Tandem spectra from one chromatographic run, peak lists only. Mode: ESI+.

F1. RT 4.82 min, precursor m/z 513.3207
- +, up to 15%: 185.1056; 513.3253; 159.0893; 130.0641; 455.2803; 198.1122; 197.1078; 439.2434; 443.2701; 381.1936; 340.1812; 438.2452; 183.0907; 123.0411; 496.2949; 267.1191; 257.1648
- ++, 15 to 50%: 442.2654
- +++, over 50%: 441.2654

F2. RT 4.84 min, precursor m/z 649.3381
- +, up to 15%: 253.1325; 185.1060; 577.2812; 159.0913; 451.2488; 439.2410; 327.1657; 255.1481; 578.2847; 509.2892; 141.0528
- ++, 15 to 50%: 649.3378; 438.2361; 326.1638
- +++, over 50%: 437.2325

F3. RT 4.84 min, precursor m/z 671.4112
- +, up to 15%: 130.0634; 209.0780; 329.1540; 242.1505; 469.2866; 214.1199; 638.3848; 214.1539; 197.0786; 341.2133
- ++, 15 to 50%: 567.3517; 227.1383; 213.1221; 624.3735; 482.2981; 327.2018; 228.1338; 412.2604; 370.2142; 540.3176; 313.1936; 244.1646; 181.0810; 185.1279; 625.3776; 483.2998; 568.3528; 258.1793; 341.1633
- +++, over 50%: 241.1537; 312.1912; 369.2146; 411.2586; 539.3189; 468.2811; 355.1967

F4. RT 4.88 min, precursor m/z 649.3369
- +, up to 15%: 647.3165; 341.1642; 313.1540; 342.1765; 253.1314; 577.2729; 209.0785; 186.1113; 327.1668; 436.2240; 314.1594; 574.2536; 337.1301; 439.2440; 181.0846; 137.0550; 333.1975; 158.0816; 299.1349; 329.1530; 451.2524; 343.1905; 337.1555; 159.0924; 578.2878; 130.0638; 309.1366; 591.2819
- ++, 15 to 50%: 589.2750; 438.2352; 646.3105; 590.2814; 326.1649; 252.1240; 185.1055
- +++, over 50%: 437.2330

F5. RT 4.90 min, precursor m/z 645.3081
- +, up to 15%: 182.0803; 123.0394; 325.1598; 183.0901; 253.1307; 435.2142; 312.1465; 508.2801; 186.1095; 326.1624; 314.1580; 574.2513; 493.2568; 295.1061; 199.1241; 343.1844; 589.2794; 450.2406; 577.2852; 479.2055; 197.0811; 159.0895; 209.0762; 439.2402; 181.0837
- ++, 15 to 50%: 341.1764; 313.1574; 573.2495; 342.1788; 438.2376; 158.0832
- +++, over 50%: 437.2317; 436.2264; 185.1065; 645.3082; 252.1240

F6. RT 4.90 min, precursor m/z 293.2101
- +, up to 15%: 123.0747; 97.0629; 95.0456; 161.0946; 119.0856; 105.0680; 179.0589; 220.1275; 189.0883; 149.0929; 291.1502; 109.0626; 69.0679; 121.0999; 148.0440; 151.1080; 123.0418; 133.0989; 137.0923; 91.0538; 197.1098; 135.1119
- ++, 15 to 50%: 237.1084; 249.1849; 121.0647
- +++, over 50%: 293.2107

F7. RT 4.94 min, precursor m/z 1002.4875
- +, up to 15%: 999.5065; 137.0553; 530.2166; 130.0623; 181.0795; 279.1172; 411.2167; 571.2650; 292.0930; 195.1002; 239.1222; 123.0811; 531.2565; 255.1153; 511.2554; 97.0655; 253.1337; 251.1220; 935.4188; 211.0952; 490.2363; 235.1295; 499.2119; 209.0844; 325.1583; 119.0837; 269.1320; 179.0645; 267.1174; 343.1754; 399.2134; 101.0584; 443.2256
- ++, 15 to 50%: 529.2080; 1000.5457
- +++, over 50%: 1002.4888

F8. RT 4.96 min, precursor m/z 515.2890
- +, up to 15%: 166.0478; 131.0669
- +++, over 50%: 130.0632

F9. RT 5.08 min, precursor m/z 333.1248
- +, up to 15%: 227.0703; 225.0278; 304.0838; 275.0439; 259.0511; 291.0608; 263.0454; 214.0986; 209.0359; 277.0592; 224.0221; 231.1131; 199.0745; 235.0511; 198.0075; 237.0325; 258.1699; 211.0164; 262.0369; 303.0777; 173.0949; 251.0639; 225.0872; 261.0312; 305.1320; 226.0161; 195.0784
- ++, 15 to 50%: 213.0904; 289.0616; 242.0930; 223.0149; 286.0740; 241.0858; 246.1346; 249.0669
- +++, over 50%: 333.1263

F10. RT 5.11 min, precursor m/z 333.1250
- +, up to 15%: 259.0507; 241.0856; 195.0200; 304.0857; 291.0594; 228.0763; 209.0347; 224.0227; 199.0738; 263.0469; 214.0949; 225.0283; 237.0315; 277.0601; 261.0306; 121.0987; 262.0383; 235.0515; 290.0635; 227.1068; 198.0066; 185.0948; 225.0910; 249.0649; 303.0776; 254.0938; 271.0500; 211.0144
- ++, 15 to 50%: 289.0626; 213.0909; 242.0927; 227.0696; 223.0146; 275.0467; 286.0738
- +++, over 50%: 333.1252

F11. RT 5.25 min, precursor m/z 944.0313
- +, up to 15%: 360.1924; 542.3005; 639.3916; 841.4883; 199.1064; 539.3188; 397.2456; 347.1799; 756.4314; 318.1800; 413.2673; 842.4824; 120.0802; 912.5260; 361.1948; 468.2807; 601.3298; 543.3030
- ++, 15 to 50%: 346.1748; 638.3881; 446.2487; 264.1415
- +++, over 50%: 263.1379; 445.2441

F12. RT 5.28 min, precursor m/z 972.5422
- +, up to 15%: 543.3000; 361.1923; 756.4271; 912.5243; 261.1233; 318.1816; 625.3773; 539.3195; 842.4874; 231.1478; 457.2462; 875.4667; 398.2471; 259.1423; 347.1779; 587.3208; 517.2839; 913.5231; 468.2765; 496.2730; 313.1908; 447.2497; 757.4325; 672.3694
- ++, 15 to 50%: 624.3716; 516.2815; 335.1794; 841.4836; 446.2483; 397.2440; 199.1051
- +++, over 50%: 334.1746; 445.2443; 360.1910; 346.1762; 542.2984

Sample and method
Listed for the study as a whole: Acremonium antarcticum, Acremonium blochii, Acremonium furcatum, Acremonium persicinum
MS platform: impact HD
Preparation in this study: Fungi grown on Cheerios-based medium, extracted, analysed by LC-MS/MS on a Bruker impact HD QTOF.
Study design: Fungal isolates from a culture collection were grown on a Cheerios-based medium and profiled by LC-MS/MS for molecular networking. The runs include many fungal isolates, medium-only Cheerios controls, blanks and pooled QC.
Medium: Cheerios-based medium
Method: LC-MS/MS, Bruker impact HD
Data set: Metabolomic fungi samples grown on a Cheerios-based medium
